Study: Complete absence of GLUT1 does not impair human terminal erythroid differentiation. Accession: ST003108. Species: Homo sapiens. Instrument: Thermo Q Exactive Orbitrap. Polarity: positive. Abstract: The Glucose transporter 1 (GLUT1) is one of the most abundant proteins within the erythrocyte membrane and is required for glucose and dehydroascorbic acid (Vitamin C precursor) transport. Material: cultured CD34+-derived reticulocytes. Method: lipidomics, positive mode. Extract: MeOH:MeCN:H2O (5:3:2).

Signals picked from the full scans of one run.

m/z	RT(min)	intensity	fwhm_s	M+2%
1116.242	2.21	2.3e4	9	-
258.279	2.21	2.1e4	12	-
790.523	2.21	2.0e4	8	-
218.070	2.21	2.0e4	9	-
760.548	2.23	1.6e5	8	-
876.595	2.23	1.5e5	12	-
459.268	2.23	7.2e4	7	-
844.566	2.23	6.1e4	11	-
872.564	2.23	5.3e4	22	-
517.317	2.23	4.4e4	11	-
834.547	2.23	2.6e4	5	-
854.553	2.23	2.6e4	8	-
399.326	2.25	1.5e5	9	-
340.394	2.25	8.1e4	5	-
874.580	2.25	7.9e4	22	-
270.279	2.25	7.6e4	4	-
718.501	2.25	5.7e4	7	-
385.234	2.25	5.1e4	8	-
421.306	2.25	4.3e4	5	-
234.052	2.25	3.4e4	12	-
325.310	2.25	3.4e4	14	-
339.326	2.25	2.6e4	9	-
463.378	2.28	1.4e5	5	-
856.570	2.28	9.4e4	20	-
620.429	2.28	8.9e4	5	-
578.417	2.28	6.9e4	5	-
314.342	2.28	6.8e4	5	-
417.336	2.28	5.7e4	11	-
209.154	2.28	5.3e4	36	-
226.180	2.28	5.2e4	4	-
902.611	2.28	4.5e4	12	-
904.626	2.28	4.1e4	12	-
211.169	2.28	2.8e4	8	-
1117.243	2.28	2.7e4	20	-
832.532	2.28	2.6e4	5	-
984.233	2.28	2.5e4	16	-
197.154	2.28	2.3e4	12	-
158.012	2.28	2.0e4	12	-
812.542	2.30	1.6e5	9	-
395.388	2.30	8.6e4	5	-
429.089	2.30	6.4e4	5	-
447.099	2.30	6.3e4	5	-
861.533	2.30	5.1e4	12	-
241.036	2.30	2.0e4	9	-
387.326	2.32	1.7e5	4	-
828.571	2.32	7.6e4	17	-
774.527	2.32	5.4e4	13	-
863.619	2.32	4.4e4	12	-
377.268	2.32	3.5e4	5	-
213.185	2.32	2.9e4	125	-
846.589	2.34	7.1e4	9	-
298.347	2.34	6.0e4	27	-
848.608	2.34	5.3e4	7	-
477.281	2.34	3.5e4	10	-
341.305	2.36	1.3e5	9	-
459.285	2.36	1.3e5	5	-
399.178	2.36	1.2e5	22	-
507.286	2.36	9.6e4	7	-
423.214	2.36	9.4e4	5	-
483.272	2.36	8.7e4	14	-
567.343	2.36	8.2e4	7	-
441.224	2.36	7.1e4	36	-
381.167	2.36	6.1e4	12	-
447.270	2.36	5.5e4	18	-
399.227	2.36	5.0e4	9	-
389.228	2.36	4.7e4	10	-
634.446	2.36	4.4e4	9	-
249.185	2.36	3.9e4	39	-
445.255	2.36	3.5e4	16	-
463.301	2.36	3.4e4	5	-
429.260	2.36	3.2e4	20	-
489.281	2.36	3.1e4	21	-
503.296	2.36	3.0e4	5	-
375.213	2.36	3.0e4	5	-
505.312	2.36	2.9e4	9	-
533.344	2.36	2.4e4	12	-
547.323	2.36	2.3e4	9	-
267.159	2.36	2.3e4	17	-
147.157	2.36	2.2e4	14	-
281.175	2.36	2.0e4	12	-
459.305	2.38	8.7e4	7	-
611.464	2.38	7.1e4	8	-
883.532	2.38	5.6e4	4	-
423.270	2.38	2.2e4	7	-
581.525	2.41	5.4e4	5	-
884.599	2.41	4.1e4	14	-
882.583	2.41	3.3e4	14	-
415.357	2.43	1.3e5	4	-
601.518	2.43	9.4e4	5	-
1011.650	2.43	8.8e4	6	-
772.514	2.43	6.2e4	22	-
814.522	2.43	4.7e4	16	-
448.269	2.43	4.1e4	87	-
748.548	2.43	3.9e4	10	-
796.511	2.43	3.1e4	8	-
1116.243	2.43	2.8e4	19	-
228.159	2.43	2.7e4	27	-
786.526	2.45	1.7e5	5	-
190.050	2.45	1.6e5	4	-
859.588	2.45	1.5e5	20	-
826.522	2.45	1.4e5	5	-
728.521	2.45	1.2e5	6	-
463.377	2.45	1.1e5	4	-
746.532	2.45	1.1e5	5	-
139.039	2.45	1.1e5	5	-
365.320	2.45	1.1e5	4	-
461.397	2.45	9.1e4	9	-
754.537	2.45	8.9e4	6	-
730.536	2.45	6.6e4	10	-
888.629	2.45	5.3e4	6	-
980.277	2.45	3.7e4	27	-
199.180	2.45	3.7e4	14	-
826.556	2.45	3.6e4	9	-
990.649	2.45	3.6e4	8	-
195.138	2.45	3.5e4	111	-
852.537	2.45	3.3e4	8	-
854.552	2.45	3.1e4	12	-
401.265	2.45	3.1e4	25	-
906.257	2.45	3.0e4	6	-
227.164	2.45	2.9e4	25	-
178.050	2.45	2.6e4	29	-
221.117	2.45	2.6e4	16	-
301.237	2.47	1.8e5	4	-
629.488	2.47	1.8e5	4	-
876.642	2.47	1.7e5	5	-
758.532	2.47	1.5e5	9	-
399.347	2.47	1.5e5	6	-
625.518	2.47	1.3e5	10	-
886.615	2.47	8.5e4	9	-
925.544	2.47	8.4e4	5	-
844.534	2.47	7.9e4	13	-
830.592	2.47	6.5e4	10	-
816.539	2.47	6.5e4	22	-
241.180	2.47	5.6e4	10	-
171.101	2.47	4.7e4	70	-
139.075	2.47	3.4e4	38	-
229.143	2.47	3.3e4	31	-
150.128	2.47	3.2e4	142	-
223.169	2.47	3.0e4	107	-
799.530	2.47	2.9e4	8	-
158.118	2.47	2.9e4	26	-
1178.208	2.47	2.5e4	5	-
259.169	2.49	1.7e5	5	-
760.547	2.49	1.3e5	10	-
794.530	2.49	8.4e4	9	-
161.096	2.49	3.8e4	106	-
478.281	2.49	2.7e4	38	-
334.186	2.49	2.5e4	10	-
832.613	2.51	6.6e4	5	-
1005.640	2.51	4.3e4	5	-
868.604	2.51	2.6e4	13	-
405.300	2.54	6.1e4	7	-
626.522	2.54	4.9e4	8	-
495.488	2.54	4.1e4	5	-
176.983	2.54	2.9e4	13	-
360.208	2.54	2.4e4	5	-
948.618	2.56	1.3e5	4	-
754.501	2.56	8.2e4	5	-
413.362	2.56	4.2e4	5	-
801.545	2.56	4.1e4	12	-
181.122	2.56	3.9e4	111	-
213.149	2.56	3.5e4	115	-
283.175	2.56	2.7e4	31	-
784.547	2.58	8.5e4	25	-
780.516	2.58	7.5e4	10	-
590.478	2.58	7.4e4	12	-
770.568	2.58	3.8e4	12	-
810.562	2.58	2.9e4	9	-
309.227	2.58	2.7e4	33	-
984.233	2.58	2.5e4	5	-
786.563	2.60	1.5e5	9	-
780.553	2.60	6.6e4	9	-
285.242	2.60	2.7e4	9	-
760.583	2.62	9.5e4	10	-
441.297	2.62	9.0e4	8	-
463.378	2.62	7.9e4	9	-
828.538	2.62	7.1e4	10	-
820.549	2.62	6.6e4	5	-
726.506	2.62	5.6e4	10	-
337.273	2.64	1.8e5	10	-
746.510	2.64	1.5e5	8	-
699.543	2.64	9.6e4	8	-
361.273	2.64	6.8e4	9	-
623.572	2.64	6.5e4	9	-
732.517	2.64	6.5e4	10	-
256.184	2.64	5.8e4	60	-
417.259	2.64	5.4e4	52	-
785.551	2.64	4.3e4	23	-
275.164	2.64	4.3e4	5	-
443.275	2.64	3.2e4	13	-
260.056	2.64	3.1e4	10	-
197.154	2.64	2.3e4	12	-
687.543	2.67	1.7e5	4	-
859.531	2.67	1.3e5	7	-
762.504	2.67	1.2e5	12	-
782.532	2.67	1.2e5	19	-
363.289	2.67	1.1e5	10	-
809.586	2.67	7.6e4	12	-
427.378	2.67	6.1e4	10	-
773.529	2.67	6.0e4	5	-
